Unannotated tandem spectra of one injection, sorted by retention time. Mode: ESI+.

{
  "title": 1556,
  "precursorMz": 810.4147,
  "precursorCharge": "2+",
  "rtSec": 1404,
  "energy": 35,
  "mz_array": [665.8422, 666.3434, 666.8456, 679.8399, 680.3416, 680.8421, 722.3845, 722.8865, 736.3821, 736.8825, 737.3847, 787.9047, 788.4066, 793.3936, 994.4863, 1065.5232, 1066.5254, 1164.5914, 1165.5959, 1166.5984, 1221.6134, 1222.6178],
  "intensity_array": [27, 21, 9, 76, 61, 22, 18, 15, 100, 72, 27, 16, 11, 7, 9, 16, 10, 38, 24, 8, 20, 14]
}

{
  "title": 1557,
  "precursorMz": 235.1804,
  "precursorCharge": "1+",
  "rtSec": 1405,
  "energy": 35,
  "mz_array": [86.0964],
  "intensity_array": [100]
}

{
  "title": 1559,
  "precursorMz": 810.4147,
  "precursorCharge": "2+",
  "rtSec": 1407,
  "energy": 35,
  "mz_array": [665.8421, 666.3434, 666.8454, 679.8398, 680.3416, 680.8419, 722.3843, 722.8864, 736.3821, 736.8825, 737.3846, 787.9044, 788.4062, 793.3942, 994.4867, 1065.5232, 1066.5254, 1164.5913, 1165.5957, 1166.5992, 1221.6129, 1222.6168],
  "intensity_array": [25, 20, 8, 76, 57, 20, 18, 15, 100, 70, 26, 15, 12, 7, 8, 15, 9, 37, 23, 8, 18, 13]
}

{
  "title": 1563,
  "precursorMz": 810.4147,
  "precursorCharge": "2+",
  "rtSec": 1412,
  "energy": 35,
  "mz_array": [665.8422, 666.3434, 666.8453, 679.8399, 680.3416, 680.8420, 722.3840, 722.8860, 736.3821, 736.8825, 737.3845, 787.9048, 788.4059, 793.3941, 994.4867, 1065.5237, 1066.5258, 1164.5913, 1165.5953, 1166.5979, 1221.6128, 1222.6174],
  "intensity_array": [28, 21, 9, 79, 59, 22, 19, 15, 100, 73, 30, 15, 12, 7, 9, 17, 10, 39, 25, 9, 21, 14]
}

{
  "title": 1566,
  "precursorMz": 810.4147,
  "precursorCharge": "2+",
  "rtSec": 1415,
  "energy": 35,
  "mz_array": [665.8421, 666.3436, 666.8456, 679.8398, 680.3416, 680.8423, 722.3845, 722.8862, 736.3821, 736.8826, 737.3846, 787.9044, 788.4063, 793.3944, 994.4874, 1065.5233, 1066.5255, 1164.5914, 1165.5958, 1166.5990, 1221.6129, 1222.6171],
  "intensity_array": [26, 20, 8, 75, 58, 20, 19, 14, 100, 68, 26, 15, 10, 6, 8, 15, 9, 35, 23, 8, 18, 13]
}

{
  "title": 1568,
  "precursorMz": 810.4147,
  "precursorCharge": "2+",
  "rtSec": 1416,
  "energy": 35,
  "mz_array": [665.8422, 666.3434, 666.8456, 679.8398, 680.3415, 680.8420, 722.3847, 722.8862, 736.3820, 736.8825, 737.3847, 787.9047, 788.4058, 793.3936, 994.4872, 1065.5229, 1066.5265, 1164.5912, 1165.5957, 1166.5975, 1221.6132, 1222.6177],
  "intensity_array": [24, 18, 8, 73, 58, 21, 17, 14, 100, 69, 24, 15, 11, 7, 8, 14, 8, 34, 22, 7, 16, 11]
}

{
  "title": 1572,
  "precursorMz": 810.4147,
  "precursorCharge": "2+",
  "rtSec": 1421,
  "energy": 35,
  "mz_array": [665.8425, 666.3438, 666.8455, 679.8400, 680.3417, 680.8425, 722.3845, 722.8861, 736.3824, 736.8828, 737.3845, 787.9048, 788.4067, 793.3932, 994.4871, 1065.5240, 1066.5269, 1164.5916, 1165.5955, 1166.5986, 1221.6132, 1222.6178],
  "intensity_array": [29, 23, 9, 79, 61, 22, 19, 16, 100, 71, 29, 15, 12, 7, 9, 17, 10, 40, 26, 9, 21, 15]
}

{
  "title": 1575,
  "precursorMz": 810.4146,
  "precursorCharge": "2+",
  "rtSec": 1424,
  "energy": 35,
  "mz_array": [665.8422, 666.3435, 666.8458, 679.8398, 680.3415, 680.8422, 722.3844, 722.8861, 736.3821, 736.8825, 737.3847, 787.9048, 788.4061, 793.3936, 994.4861, 1065.5229, 1066.5260, 1164.5914, 1165.5955, 1166.5989, 1221.6127, 1222.6176],
  "intensity_array": [23, 18, 7, 68, 55, 20, 17, 14, 100, 66, 25, 16, 10, 6, 7, 14, 8, 33, 20, 7, 16, 11]
}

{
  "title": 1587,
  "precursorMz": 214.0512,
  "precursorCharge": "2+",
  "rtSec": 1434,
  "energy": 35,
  "mz_array": [73.0285, 74.0060, 120.0114, 130.0499, 146.5247, 177.0329, 179.0486, 182.5353, 191.0484, 205.5380, 306.0755, 308.0911, 309.0944, 338.0475, 364.0631],
  "intensity_array": [4, 15, 61, 6, 25, 10, 4, 14, 5, 5, 9, 100, 8, 17, 7]
}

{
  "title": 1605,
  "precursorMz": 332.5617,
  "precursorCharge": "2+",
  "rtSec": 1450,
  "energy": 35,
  "mz_array": [123.0553, 124.0585, 136.0618, 232.0830, 428.0365, 524.0578, 525.0604, 542.0687, 543.0710],
  "intensity_array": [100, 6, 7, 10, 8, 88, 16, 87, 16]
}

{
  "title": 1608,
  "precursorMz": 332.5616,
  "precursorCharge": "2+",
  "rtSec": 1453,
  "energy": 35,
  "mz_array": [123.0554, 124.0585, 136.0618, 232.0830, 428.0360, 524.0578, 525.0605, 542.0687, 543.0710],
  "intensity_array": [100, 6, 6, 8, 7, 88, 15, 88, 16]
}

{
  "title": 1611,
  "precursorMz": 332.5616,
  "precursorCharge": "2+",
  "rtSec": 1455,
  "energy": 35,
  "mz_array": [123.0553, 124.0584, 136.0618, 232.0829, 428.0366, 524.0577, 525.0605, 542.0687, 543.0710],
  "intensity_array": [100, 6, 7, 8, 7, 87, 15, 89, 17]
}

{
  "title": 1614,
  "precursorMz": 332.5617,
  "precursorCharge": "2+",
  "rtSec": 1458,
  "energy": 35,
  "mz_array": [123.0553, 124.0585, 136.0618, 232.0830, 428.0367, 524.0579, 525.0605, 542.0687, 543.0711],
  "intensity_array": [100, 6, 7, 9, 7, 88, 15, 89, 18]
}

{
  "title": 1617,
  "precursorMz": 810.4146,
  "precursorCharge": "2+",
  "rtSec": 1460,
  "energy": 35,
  "mz_array": [664.1161, 665.1196, 665.8420, 666.3431, 666.8455, 679.8397, 680.3414, 680.8420, 722.3839, 722.8863, 736.3818, 736.8823, 737.3845, 787.9041, 788.4062, 994.4861, 1065.5225, 1066.5250, 1164.5913, 1165.5950, 1221.6115, 1222.6171],
  "intensity_array": [8, 12, 21, 18, 8, 72, 55, 20, 17, 13, 100, 68, 26, 16, 12, 7, 13, 8, 33, 20, 15, 11]
}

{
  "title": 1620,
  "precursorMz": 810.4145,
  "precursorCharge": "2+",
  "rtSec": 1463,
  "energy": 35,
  "mz_array": [664.1171, 665.1194, 665.8422, 666.3434, 666.8451, 679.8398, 680.3414, 680.8420, 722.3842, 722.8860, 736.3820, 736.8824, 737.3845, 787.9045, 788.4055, 994.4872, 1065.5228, 1066.5256, 1164.5913, 1165.5956, 1221.6134, 1222.6178],
  "intensity_array": [14, 13, 24, 19, 8, 72, 57, 20, 18, 14, 100, 71, 27, 15, 10, 7, 15, 8, 35, 22, 17, 13]
}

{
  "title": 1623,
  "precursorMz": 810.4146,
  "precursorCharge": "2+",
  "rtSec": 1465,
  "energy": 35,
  "mz_array": [664.1169, 665.1194, 665.8420, 666.3433, 666.8457, 679.8398, 680.3414, 680.8421, 722.3842, 722.8859, 736.3821, 736.8826, 737.3846, 787.9047, 788.4058, 793.3931, 1065.5229, 1066.5243, 1164.5913, 1165.5953, 1221.6118, 1222.6172],
  "intensity_array": [7, 9, 23, 19, 7, 70, 55, 20, 17, 14, 100, 72, 25, 16, 12, 7, 14, 8, 34, 22, 15, 12]
}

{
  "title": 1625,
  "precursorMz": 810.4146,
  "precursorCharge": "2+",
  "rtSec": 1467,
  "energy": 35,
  "mz_array": [664.1165, 665.1191, 665.8419, 666.3433, 679.8395, 680.3414, 680.8417, 722.3840, 722.8859, 736.3818, 736.8823, 737.3843, 787.9045, 788.4053, 994.4861, 1065.5225, 1066.5251, 1164.5908, 1165.5951, 1166.5975, 1221.6127, 1222.6163],
  "intensity_array": [12, 8, 28, 21, 79, 58, 22, 19, 16, 100, 71, 29, 14, 10, 8, 16, 9, 39, 24, 8, 20, 14]
}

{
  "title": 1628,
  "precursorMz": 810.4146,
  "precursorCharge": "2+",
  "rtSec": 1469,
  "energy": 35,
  "mz_array": [665.8420, 666.3433, 666.8455, 679.8396, 680.3414, 680.8418, 722.3842, 722.8856, 736.3818, 736.8823, 737.3842, 787.9043, 788.4058, 793.3928, 994.4856, 1065.5227, 1066.5256, 1164.5908, 1165.5946, 1166.5988, 1221.6124, 1222.6162],
  "intensity_array": [24, 20, 8, 74, 57, 21, 18, 14, 100, 69, 27, 14, 10, 7, 8, 15, 9, 36, 24, 8, 17, 13]
}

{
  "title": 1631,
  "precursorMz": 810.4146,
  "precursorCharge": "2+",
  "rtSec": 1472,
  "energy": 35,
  "mz_array": [665.8419, 666.3432, 666.8453, 679.8397, 680.3414, 680.8419, 722.3842, 722.8859, 736.3818, 736.8824, 737.3843, 787.9042, 788.4060, 793.3940, 994.4854, 1065.5229, 1066.5262, 1164.5907, 1165.5952, 1166.5970, 1221.6127, 1222.6172],
  "intensity_array": [27, 21, 9, 77, 60, 20, 19, 14, 100, 72, 27, 15, 11, 7, 9, 16, 9, 38, 23, 9, 19, 14]
}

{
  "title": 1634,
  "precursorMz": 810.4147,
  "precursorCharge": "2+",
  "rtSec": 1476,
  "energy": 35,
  "mz_array": [665.8420, 666.3432, 666.8447, 679.8397, 680.3413, 680.8419, 722.3843, 722.8859, 736.3818, 736.8823, 737.3842, 787.9042, 788.4055, 793.3934, 994.4864, 1065.5220, 1066.5254, 1164.5907, 1165.5957, 1166.5983, 1221.6125, 1222.6177],
  "intensity_array": [25, 19, 8, 73, 56, 20, 17, 14, 100, 67, 25, 15, 10, 7, 7, 15, 8, 35, 22, 8, 18, 13]
}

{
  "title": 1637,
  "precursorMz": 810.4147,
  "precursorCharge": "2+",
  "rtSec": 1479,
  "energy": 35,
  "mz_array": [665.8419, 666.3430, 666.8451, 679.8397, 680.3414, 680.8416, 722.3840, 722.8855, 736.3818, 736.8822, 737.3843, 787.9048, 788.4065, 793.3929, 994.4880, 1065.5225, 1066.5247, 1164.5909, 1165.5951, 1166.5977, 1221.6125, 1222.6173],
  "intensity_array": [23, 20, 7, 70, 57, 20, 17, 14, 100, 69, 26, 16, 12, 7, 7, 15, 9, 35, 22, 7, 16, 11]
}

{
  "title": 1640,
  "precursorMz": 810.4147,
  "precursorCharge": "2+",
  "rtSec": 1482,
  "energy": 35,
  "mz_array": [665.8419, 666.3431, 666.8449, 679.8397, 680.3412, 680.8418, 722.3837, 722.8859, 736.3818, 736.8823, 737.3843, 787.9042, 788.4055, 793.3937, 994.4857, 1065.5226, 1066.5256, 1164.5909, 1165.5951, 1166.5994, 1221.6128, 1222.6169],
  "intensity_array": [22, 18, 7, 70, 54, 19, 17, 14, 100, 67, 24, 15, 11, 6, 7, 14, 8, 33, 21, 7, 16, 12]
}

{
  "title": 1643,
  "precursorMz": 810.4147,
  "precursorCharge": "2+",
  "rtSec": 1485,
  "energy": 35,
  "mz_array": [665.8420, 666.3433, 666.8456, 679.8397, 680.3412, 680.8416, 722.3841, 722.8858, 736.3818, 736.8823, 737.3845, 787.9045, 788.4061, 793.3945, 994.4853, 1065.5228, 1066.5247, 1164.5909, 1165.5952, 1166.5967, 1221.6125, 1222.6169],
  "intensity_array": [25, 20, 8, 74, 57, 21, 19, 14, 100, 69, 27, 14, 10, 7, 7, 15, 9, 35, 22, 7, 17, 13]
}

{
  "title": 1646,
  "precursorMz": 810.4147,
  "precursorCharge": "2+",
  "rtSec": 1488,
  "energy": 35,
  "mz_array": [665.8422, 666.3432, 666.8457, 679.8396, 680.3413, 680.8420, 722.3843, 722.8863, 736.3819, 736.8823, 737.3841, 737.8856, 787.9045, 788.4059, 994.4861, 1065.5222, 1066.5258, 1164.5908, 1165.5951, 1166.5989, 1221.6127, 1222.6176],
  "intensity_array": [33, 25, 10, 84, 68, 25, 23, 17, 100, 81, 32, 8, 14, 13, 9, 19, 11, 44, 29, 10, 24, 17]
}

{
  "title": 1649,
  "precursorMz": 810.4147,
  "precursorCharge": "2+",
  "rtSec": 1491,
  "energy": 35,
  "mz_array": [665.8420, 666.3433, 666.8453, 679.8396, 680.3413, 680.8418, 722.3840, 722.8861, 736.3819, 736.8823, 737.3843, 787.9046, 788.4059, 793.3921, 994.4858, 1065.5229, 1066.5250, 1164.5907, 1165.5953, 1166.5989, 1221.6124, 1222.6171],
  "intensity_array": [28, 22, 9, 81, 60, 21, 20, 15, 100, 73, 30, 14, 12, 7, 8, 17, 10, 40, 26, 9, 20, 15]
}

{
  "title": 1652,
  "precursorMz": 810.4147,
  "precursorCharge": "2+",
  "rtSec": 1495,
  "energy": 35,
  "mz_array": [665.8422, 666.3434, 666.8450, 679.8397, 680.3414, 680.8418, 722.3842, 722.8862, 736.3820, 736.8824, 737.3842, 787.9047, 788.4066, 793.3936, 994.4862, 1065.5227, 1066.5248, 1164.5909, 1165.5950, 1166.5968, 1221.6122, 1222.6174],
  "intensity_array": [27, 21, 9, 76, 60, 22, 19, 15, 100, 74, 29, 15, 11, 7, 8, 17, 9, 38, 24, 8, 19, 14]
}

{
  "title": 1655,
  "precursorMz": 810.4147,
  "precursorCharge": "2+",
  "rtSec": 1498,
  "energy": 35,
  "mz_array": [665.8420, 666.3431, 666.8450, 679.8396, 680.3412, 680.8421, 722.3839, 722.8856, 736.3818, 736.8823, 737.3843, 787.9044, 788.4055, 793.3925, 994.4865, 1065.5222, 1066.5249, 1164.5909, 1165.5953, 1166.5979, 1221.6129, 1222.6168],
  "intensity_array": [25, 20, 8, 74, 57, 21, 18, 15, 100, 67, 26, 15, 11, 8, 8, 15, 9, 35, 23, 8, 16, 12]
}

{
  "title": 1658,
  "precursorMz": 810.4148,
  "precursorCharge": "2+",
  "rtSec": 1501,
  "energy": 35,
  "mz_array": [665.8420, 666.3433, 666.8452, 679.8396, 680.3413, 680.8420, 722.3842, 722.8857, 736.3818, 736.8822, 737.3844, 787.9040, 788.4060, 793.3934, 994.4855, 1065.5232, 1066.5259, 1164.5911, 1165.5950, 1166.5978, 1221.6129, 1222.6171],
  "intensity_array": [23, 19, 7, 73, 54, 20, 18, 15, 100, 70, 24, 14, 11, 7, 7, 15, 9, 34, 21, 7, 16, 11]
}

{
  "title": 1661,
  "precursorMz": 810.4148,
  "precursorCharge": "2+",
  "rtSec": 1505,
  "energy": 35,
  "mz_array": [665.8419, 666.3433, 666.8449, 679.8397, 680.3413, 680.8419, 722.3840, 722.8856, 736.3819, 736.8823, 737.3845, 787.9045, 788.4061, 793.3926, 994.4857, 1065.5223, 1066.5249, 1164.5907, 1165.5951, 1166.5989, 1221.6124, 1222.6176],
  "intensity_array": [25, 19, 9, 76, 59, 21, 17, 14, 100, 70, 25, 15, 11, 7, 8, 15, 9, 35, 23, 8, 17, 13]
}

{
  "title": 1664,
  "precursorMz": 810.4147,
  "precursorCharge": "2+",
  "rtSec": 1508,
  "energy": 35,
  "mz_array": [665.8418, 666.3434, 666.8456, 679.8397, 680.3413, 680.8422, 722.3843, 722.8859, 736.3818, 736.8823, 737.3845, 787.9045, 788.4061, 793.3934, 994.4862, 1065.5225, 1066.5244, 1164.5909, 1165.5948, 1166.5984, 1221.6123, 1222.6169],
  "intensity_array": [22, 16, 6, 68, 52, 18, 17, 13, 100, 72, 25, 16, 11, 7, 7, 15, 7, 32, 20, 6, 15, 11]
}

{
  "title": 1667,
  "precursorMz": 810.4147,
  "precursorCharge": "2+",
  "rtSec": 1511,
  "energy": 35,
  "mz_array": [665.8420, 666.3434, 666.8450, 679.8396, 680.3413, 680.8419, 722.3841, 722.8857, 736.3818, 736.8823, 737.3842, 787.9045, 788.4061, 793.3934, 994.4859, 1065.5223, 1066.5255, 1164.5908, 1165.5948, 1166.5983, 1221.6129, 1222.6171],
  "intensity_array": [28, 22, 9, 80, 59, 23, 19, 15, 100, 72, 30, 15, 11, 8, 9, 17, 9, 39, 25, 8, 20, 15]
}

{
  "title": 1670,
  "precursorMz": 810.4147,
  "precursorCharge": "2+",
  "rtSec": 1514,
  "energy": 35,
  "mz_array": [665.8419, 666.3433, 666.8453, 679.8397, 680.3413, 680.8417, 722.3844, 722.8856, 736.3819, 736.8823, 737.3842, 787.9046, 788.4059, 793.3937, 994.4863, 1065.5228, 1066.5243, 1164.5907, 1165.5951, 1166.5977, 1221.6127, 1222.6176],
  "intensity_array": [26, 21, 9, 76, 58, 21, 19, 14, 100, 72, 27, 15, 11, 7, 8, 16, 10, 37, 23, 9, 18, 14]
}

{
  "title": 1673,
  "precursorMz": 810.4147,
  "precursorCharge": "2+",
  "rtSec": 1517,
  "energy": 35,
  "mz_array": [665.8420, 666.3433, 666.8448, 679.8395, 680.3414, 680.8417, 722.3843, 722.8861, 736.3818, 736.8824, 737.3843, 787.9046, 788.4062, 793.3931, 994.4868, 1065.5223, 1066.5250, 1164.5911, 1165.5952, 1166.5994, 1221.6127, 1222.6173],
  "intensity_array": [25, 21, 9, 75, 57, 22, 18, 14, 100, 71, 27, 15, 11, 7, 8, 16, 10, 35, 24, 8, 17, 14]
}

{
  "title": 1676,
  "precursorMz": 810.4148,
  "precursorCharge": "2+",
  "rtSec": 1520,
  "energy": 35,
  "mz_array": [665.8420, 666.3430, 666.8448, 679.8396, 680.3414, 680.8420, 722.3839, 722.8855, 736.3818, 736.8823, 737.3845, 787.9045, 788.4061, 793.3925, 994.4866, 1065.5228, 1066.5251, 1164.5908, 1165.5959, 1166.5999, 1221.6129, 1222.6167],
  "intensity_array": [22, 18, 7, 70, 53, 19, 16, 14, 100, 71, 26, 15, 12, 6, 7, 13, 7, 33, 21, 6, 15, 11]
}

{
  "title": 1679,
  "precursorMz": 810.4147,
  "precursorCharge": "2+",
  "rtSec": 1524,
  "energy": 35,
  "mz_array": [665.8419, 666.3432, 666.8453, 679.8397, 680.3413, 680.8418, 722.3844, 722.8857, 736.3818, 736.8822, 737.3843, 737.8869, 787.9047, 788.4061, 994.4871, 1065.5226, 1066.5253, 1164.5912, 1165.5953, 1166.5986, 1221.6127, 1222.6169],
  "intensity_array": [29, 24, 9, 82, 63, 23, 20, 16, 100, 77, 33, 8, 15, 12, 8, 17, 10, 41, 28, 10, 22, 16]
}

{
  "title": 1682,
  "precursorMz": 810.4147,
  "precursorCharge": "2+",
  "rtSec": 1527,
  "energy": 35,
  "mz_array": [665.8420, 666.3431, 666.8452, 679.8397, 680.3412, 680.8420, 722.3842, 722.8855, 736.3818, 736.8823, 737.3846, 787.9040, 788.4056, 793.3928, 994.4864, 1065.5228, 1066.5251, 1164.5909, 1165.5953, 1166.5977, 1221.6129, 1222.6169],
  "intensity_array": [24, 21, 8, 74, 58, 21, 19, 15, 100, 73, 27, 15, 12, 7, 8, 15, 9, 35, 23, 8, 17, 13]
}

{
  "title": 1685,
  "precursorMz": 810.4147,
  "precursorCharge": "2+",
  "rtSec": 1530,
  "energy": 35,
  "mz_array": [665.8420, 666.3429, 666.8452, 679.8396, 680.3412, 680.8419, 722.3838, 722.8862, 736.3818, 736.8823, 737.3843, 787.9046, 788.4048, 793.3931, 994.4855, 1065.5222, 1066.5259, 1164.5909, 1165.5947, 1166.5983, 1221.6124, 1222.6173],
  "intensity_array": [23, 20, 8, 73, 60, 22, 17, 14, 100, 76, 27, 16, 11, 7, 8, 15, 9, 33, 23, 8, 16, 12]
}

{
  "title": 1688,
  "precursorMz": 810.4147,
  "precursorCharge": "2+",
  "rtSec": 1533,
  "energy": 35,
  "mz_array": [665.8419, 666.3431, 666.8448, 679.8397, 680.3413, 680.8419, 722.3837, 722.8857, 736.3818, 736.8823, 737.3843, 787.9042, 788.4061, 793.3939, 994.4857, 1065.5227, 1066.5254, 1164.5909, 1165.5951, 1166.5989, 1221.6119, 1222.6171],
  "intensity_array": [23, 22, 8, 73, 59, 22, 19, 16, 100, 75, 26, 15, 12, 7, 7, 14, 9, 35, 23, 8, 16, 13]
}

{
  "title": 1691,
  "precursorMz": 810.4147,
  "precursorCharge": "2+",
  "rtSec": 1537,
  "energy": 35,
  "mz_array": [665.8419, 666.3434, 666.8452, 679.8396, 680.3413, 680.8420, 722.3842, 722.8857, 736.3819, 736.8823, 737.3843, 787.9044, 788.4061, 793.3931, 994.4866, 1065.5232, 1066.5247, 1164.5909, 1165.5951, 1166.5991, 1221.6125, 1222.6165],
  "intensity_array": [24, 21, 9, 73, 57, 21, 18, 15, 100, 71, 28, 16, 11, 7, 8, 14, 9, 35, 24, 8, 18, 13]
}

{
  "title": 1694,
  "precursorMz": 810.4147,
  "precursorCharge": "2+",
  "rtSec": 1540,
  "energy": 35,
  "mz_array": [665.8419, 666.3433, 666.8452, 679.8397, 680.3414, 680.8420, 722.3840, 722.8859, 736.3819, 736.8823, 737.3843, 787.9048, 788.4061, 793.3932, 994.4864, 1065.5225, 1066.5251, 1164.5908, 1165.5952, 1166.5980, 1221.6127, 1222.6169],
  "intensity_array": [25, 21, 9, 78, 59, 21, 18, 15, 100, 73, 27, 15, 11, 7, 8, 16, 9, 37, 24, 8, 18, 14]
}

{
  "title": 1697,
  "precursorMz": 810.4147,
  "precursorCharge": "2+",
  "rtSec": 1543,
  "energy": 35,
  "mz_array": [665.8417, 666.3429, 666.8448, 679.8395, 680.3412, 680.8416, 722.3839, 722.8857, 736.3818, 736.8824, 737.3844, 787.9047, 788.4056, 793.3922, 994.4865, 1065.5227, 1066.5261, 1164.5907, 1165.5951, 1166.5988, 1221.6124, 1222.6171],
  "intensity_array": [22, 18, 7, 71, 54, 21, 17, 14, 100, 68, 25, 16, 12, 7, 7, 14, 8, 33, 22, 7, 16, 12]
}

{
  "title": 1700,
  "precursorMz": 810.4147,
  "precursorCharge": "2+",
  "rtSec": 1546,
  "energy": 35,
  "mz_array": [665.8419, 666.3432, 666.8460, 679.8396, 680.3413, 680.8420, 722.3836, 722.8859, 736.3818, 736.8823, 737.3842, 787.9044, 788.4057, 793.3932, 994.4864, 1065.5222, 1066.5258, 1164.5908, 1165.5951, 1166.5975, 1221.6121, 1222.6166],
  "intensity_array": [23, 17, 8, 71, 54, 20, 18, 14, 100, 69, 25, 15, 12, 7, 7, 14, 8, 33, 20, 6, 15, 11]
}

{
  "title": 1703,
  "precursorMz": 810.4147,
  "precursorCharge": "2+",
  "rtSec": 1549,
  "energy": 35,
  "mz_array": [665.8419, 666.3434, 666.8453, 679.8397, 680.3414, 680.8417, 722.3841, 722.8859, 736.3819, 736.8824, 737.3843, 787.9048, 788.4059, 793.3932, 994.4869, 1065.5223, 1066.5251, 1164.5908, 1165.5953, 1166.5995, 1221.6125, 1222.6169],
  "intensity_array": [30, 21, 10, 81, 62, 24, 20, 15, 100, 73, 30, 15, 11, 7, 8, 17, 9, 40, 26, 8, 20, 14]
}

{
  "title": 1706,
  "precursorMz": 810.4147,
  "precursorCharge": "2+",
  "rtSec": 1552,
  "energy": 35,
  "mz_array": [665.8420, 666.3433, 666.8450, 679.8397, 680.3413, 680.8417, 722.3845, 722.8857, 736.3820, 736.8824, 737.3843, 787.9045, 788.4062, 793.3929, 994.4860, 1065.5225, 1066.5262, 1164.5909, 1165.5955, 1166.5977, 1221.6128, 1222.6168],
  "intensity_array": [27, 21, 8, 77, 58, 21, 17, 15, 100, 71, 28, 16, 12, 7, 8, 16, 9, 36, 24, 8, 19, 14]
}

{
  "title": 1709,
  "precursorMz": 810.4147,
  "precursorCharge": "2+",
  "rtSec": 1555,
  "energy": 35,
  "mz_array": [665.8419, 666.3434, 666.8455, 679.8396, 680.3412, 680.8420, 722.3842, 722.8862, 736.3818, 736.8822, 737.3842, 787.9044, 788.4057, 793.3936, 994.4862, 1065.5219, 1066.5259, 1164.5908, 1165.5950, 1166.5984, 1221.6127, 1222.6173],
  "intensity_array": [28, 22, 9, 80, 60, 22, 18, 15, 100, 74, 29, 14, 12, 8, 9, 16, 9, 39, 26, 9, 21, 15]
}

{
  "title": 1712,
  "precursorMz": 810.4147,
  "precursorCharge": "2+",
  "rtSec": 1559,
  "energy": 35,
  "mz_array": [665.8420, 666.3434, 666.8452, 679.8397, 680.3412, 680.8414, 722.3837, 722.8860, 736.3817, 736.8823, 737.3843, 787.9046, 788.4058, 793.3934, 994.4853, 1065.5226, 1066.5248, 1164.5907, 1165.5952, 1166.5970, 1221.6121, 1222.6167],
  "intensity_array": [23, 18, 7, 71, 54, 19, 16, 13, 100, 66, 23, 15, 10, 7, 7, 14, 8, 34, 21, 7, 16, 11]
}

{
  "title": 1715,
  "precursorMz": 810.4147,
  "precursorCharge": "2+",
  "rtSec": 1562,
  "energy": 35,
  "mz_array": [665.8419, 666.3431, 666.8453, 679.8396, 680.3411, 680.8417, 722.3839, 722.8855, 736.3818, 736.8823, 737.3842, 737.8861, 787.9042, 788.4055, 994.4859, 1065.5221, 1066.5251, 1164.5907, 1165.5951, 1166.5973, 1221.6127, 1222.6169],
  "intensity_array": [30, 24, 9, 80, 62, 23, 19, 16, 100, 73, 30, 7, 15, 11, 9, 18, 10, 40, 27, 9, 22, 15]
}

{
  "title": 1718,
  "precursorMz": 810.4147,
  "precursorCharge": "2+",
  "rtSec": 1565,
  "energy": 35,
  "mz_array": [665.8422, 666.3434, 666.8453, 679.8397, 680.3413, 680.8419, 722.3840, 722.8858, 736.3820, 736.8823, 737.3843, 737.8859, 787.9042, 788.4063, 994.4860, 1065.5226, 1066.5253, 1164.5909, 1165.5955, 1166.5983, 1221.6128, 1222.6171],
  "intensity_array": [35, 25, 10, 88, 70, 25, 22, 18, 100, 78, 36, 9, 14, 12, 10, 19, 11, 47, 30, 11, 27, 18]
}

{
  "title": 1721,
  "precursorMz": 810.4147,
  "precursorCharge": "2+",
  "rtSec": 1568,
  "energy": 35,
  "mz_array": [665.8420, 666.3432, 666.8452, 679.8397, 680.3413, 680.8418, 722.3840, 722.8859, 736.3820, 736.8823, 737.3843, 787.9048, 788.4060, 793.3930, 994.4861, 1065.5229, 1066.5256, 1164.5909, 1165.5953, 1166.5989, 1221.6129, 1222.6165],
  "intensity_array": [29, 23, 9, 79, 60, 21, 19, 15, 100, 74, 30, 14, 11, 7, 8, 17, 10, 41, 26, 9, 21, 15]
}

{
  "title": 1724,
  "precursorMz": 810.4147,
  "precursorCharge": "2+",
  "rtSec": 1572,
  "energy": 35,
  "mz_array": [665.8419, 666.3431, 666.8452, 679.8396, 680.3411, 680.8417, 722.3842, 722.8856, 736.3818, 736.8823, 737.3847, 787.9047, 788.4062, 793.3934, 994.4869, 1065.5228, 1066.5250, 1164.5909, 1165.5948, 1166.5975, 1221.6128, 1222.6174],
  "intensity_array": [23, 19, 7, 70, 53, 19, 17, 14, 100, 69, 26, 14, 12, 7, 7, 14, 8, 33, 21, 7, 15, 11]
}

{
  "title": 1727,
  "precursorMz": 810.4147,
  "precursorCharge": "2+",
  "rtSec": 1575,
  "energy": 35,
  "mz_array": [665.8420, 666.3434, 666.8457, 679.8396, 680.3414, 680.8419, 722.3840, 722.8862, 736.3818, 736.8823, 737.3845, 787.9044, 788.4055, 793.3932, 994.4857, 1065.5223, 1066.5254, 1164.5909, 1165.5957, 1166.5978, 1221.6130, 1222.6168],
  "intensity_array": [26, 21, 9, 74, 57, 22, 19, 15, 100, 71, 25, 16, 10, 7, 8, 16, 9, 37, 23, 8, 18, 12]
}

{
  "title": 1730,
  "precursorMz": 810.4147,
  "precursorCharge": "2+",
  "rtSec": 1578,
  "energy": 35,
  "mz_array": [665.8420, 666.3434, 666.8454, 679.8397, 680.3413, 680.8419, 722.3843, 722.8864, 736.3818, 736.8824, 737.3843, 787.9047, 788.4054, 793.3937, 994.4860, 1065.5223, 1066.5254, 1164.5909, 1165.5953, 1166.5983, 1221.6128, 1222.6162],
  "intensity_array": [28, 22, 9, 82, 64, 23, 20, 15, 100, 73, 30, 14, 11, 7, 8, 17, 10, 41, 26, 9, 22, 15]
}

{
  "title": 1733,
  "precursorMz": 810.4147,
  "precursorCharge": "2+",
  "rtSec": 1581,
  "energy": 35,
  "mz_array": [665.8420, 666.3432, 666.8453, 679.8397, 680.3412, 680.8420, 722.3839, 722.8857, 736.3819, 736.8823, 737.3843, 737.8856, 787.9043, 788.4058, 994.4861, 1065.5226, 1066.5250, 1164.5907, 1165.5950, 1166.5975, 1221.6124, 1222.6182],
  "intensity_array": [28, 21, 8, 78, 61, 21, 19, 16, 100, 70, 27, 7, 15, 12, 8, 15, 9, 38, 24, 9, 19, 14]
}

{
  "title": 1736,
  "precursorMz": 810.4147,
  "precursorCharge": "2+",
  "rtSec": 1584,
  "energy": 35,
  "mz_array": [665.8419, 666.3431, 666.8456, 679.8396, 680.3413, 680.8419, 722.3838, 722.8860, 736.3818, 736.8822, 737.3846, 787.9045, 788.4058, 793.3926, 994.4862, 1065.5225, 1066.5239, 1164.5907, 1165.5952, 1166.5983, 1221.6124, 1222.6166],
  "intensity_array": [22, 19, 7, 69, 54, 20, 17, 14, 100, 70, 24, 15, 11, 6, 8, 14, 9, 33, 21, 6, 15, 11]
}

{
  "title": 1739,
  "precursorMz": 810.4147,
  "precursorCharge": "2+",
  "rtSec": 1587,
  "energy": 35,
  "mz_array": [665.8422, 666.3431, 666.8452, 679.8397, 680.3414, 680.8419, 722.3840, 722.8859, 736.3818, 736.8824, 737.3844, 787.9046, 788.4062, 793.3936, 994.4862, 1065.5228, 1066.5247, 1164.5909, 1165.5951, 1166.5995, 1221.6125, 1222.6165],
  "intensity_array": [23, 19, 8, 69, 53, 19, 17, 14, 100, 71, 26, 15, 12, 8, 7, 14, 8, 33, 20, 7, 16, 12]
}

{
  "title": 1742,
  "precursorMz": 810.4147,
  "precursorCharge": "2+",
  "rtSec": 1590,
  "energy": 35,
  "mz_array": [665.8421, 666.3433, 666.8453, 679.8397, 680.3413, 680.8419, 722.3839, 722.8859, 736.3820, 736.8823, 737.3845, 787.9045, 788.4058, 793.3936, 994.4860, 1065.5228, 1066.5260, 1164.5909, 1165.5955, 1166.5981, 1221.6132, 1222.6173],
  "intensity_array": [26, 20, 9, 76, 59, 21, 18, 15, 100, 71, 27, 15, 11, 7, 8, 15, 9, 36, 24, 8, 19, 14]
}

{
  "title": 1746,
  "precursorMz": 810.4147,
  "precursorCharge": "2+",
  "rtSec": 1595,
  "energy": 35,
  "mz_array": [665.8421, 666.3432, 666.8453, 679.8397, 680.3411, 680.8417, 722.3838, 722.8854, 736.3818, 736.8823, 737.3843, 787.9044, 788.4057, 793.3930, 994.4870, 1065.5228, 1066.5248, 1164.5908, 1165.5952, 1166.5985, 1221.6128, 1222.6166],
  "intensity_array": [24, 19, 8, 74, 54, 20, 17, 15, 100, 68, 25, 15, 12, 6, 8, 15, 8, 34, 21, 7, 17, 12]
}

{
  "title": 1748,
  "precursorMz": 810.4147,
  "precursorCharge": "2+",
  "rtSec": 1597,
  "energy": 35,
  "mz_array": [665.8423, 666.3435, 666.8452, 679.8398, 680.3416, 680.8418, 722.3844, 722.8863, 723.3879, 736.3821, 736.8826, 737.3845, 787.9048, 788.4066, 994.4871, 1065.5227, 1066.5254, 1164.5914, 1165.5952, 1166.5999, 1221.6130, 1222.6173],
  "intensity_array": [28, 21, 9, 80, 60, 21, 19, 16, 7, 100, 73, 29, 15, 12, 8, 16, 10, 38, 25, 8, 19, 14]
}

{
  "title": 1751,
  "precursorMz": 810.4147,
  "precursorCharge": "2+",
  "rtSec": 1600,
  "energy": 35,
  "mz_array": [665.8422, 666.3433, 666.8452, 679.8398, 680.3414, 680.8422, 722.3840, 722.8860, 736.3818, 736.8825, 737.3843, 787.9045, 788.4062, 793.3940, 994.4854, 1065.5221, 1066.5260, 1164.5913, 1165.5958, 1166.5980, 1221.6134, 1222.6160],
  "intensity_array": [23, 18, 7, 72, 52, 18, 17, 14, 100, 71, 26, 17, 12, 7, 7, 15, 8, 32, 22, 6, 16, 10]
}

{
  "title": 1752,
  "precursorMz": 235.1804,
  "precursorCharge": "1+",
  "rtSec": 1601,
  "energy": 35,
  "mz_array": [86.0964],
  "intensity_array": [100]
}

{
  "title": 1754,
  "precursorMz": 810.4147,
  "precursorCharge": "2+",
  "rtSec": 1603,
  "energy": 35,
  "mz_array": [665.8421, 666.3433, 666.8456, 679.8398, 680.3415, 680.8422, 722.3842, 722.8858, 736.3820, 736.8825, 737.3847, 787.9043, 788.4061, 793.3933, 994.4862, 1065.5232, 1066.5256, 1164.5912, 1165.5956, 1166.5992, 1221.6129, 1222.6177],
  "intensity_array": [23, 18, 8, 72, 53, 20, 17, 13, 100, 69, 24, 15, 11, 7, 8, 14, 8, 34, 22, 7, 17, 13]
}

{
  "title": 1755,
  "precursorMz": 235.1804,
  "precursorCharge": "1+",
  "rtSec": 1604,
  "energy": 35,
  "mz_array": [86.0964],
  "intensity_array": [100]
}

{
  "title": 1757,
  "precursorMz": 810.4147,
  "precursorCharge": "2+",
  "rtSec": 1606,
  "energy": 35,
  "mz_array": [665.8425, 666.3434, 666.8463, 679.8401, 680.3418, 680.8422, 722.3845, 722.8866, 736.3824, 736.8828, 737.3850, 787.9049, 788.4067, 793.3939, 994.4869, 1065.5237, 1066.5266, 1164.5919, 1165.5958, 1166.5996, 1221.6134, 1222.6180],
  "intensity_array": [23, 20, 7, 71, 55, 19, 18, 14, 100, 69, 24, 15, 10, 7, 7, 14, 8, 33, 21, 7, 16, 11]
}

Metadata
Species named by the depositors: Chlamydomonas reinhardtii
Acquired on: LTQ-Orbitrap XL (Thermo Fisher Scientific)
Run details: organism: Chlamydomonas reinhardtii; strain: C-9
Study: Chlamydomonas reinhardtii metabolite analysis
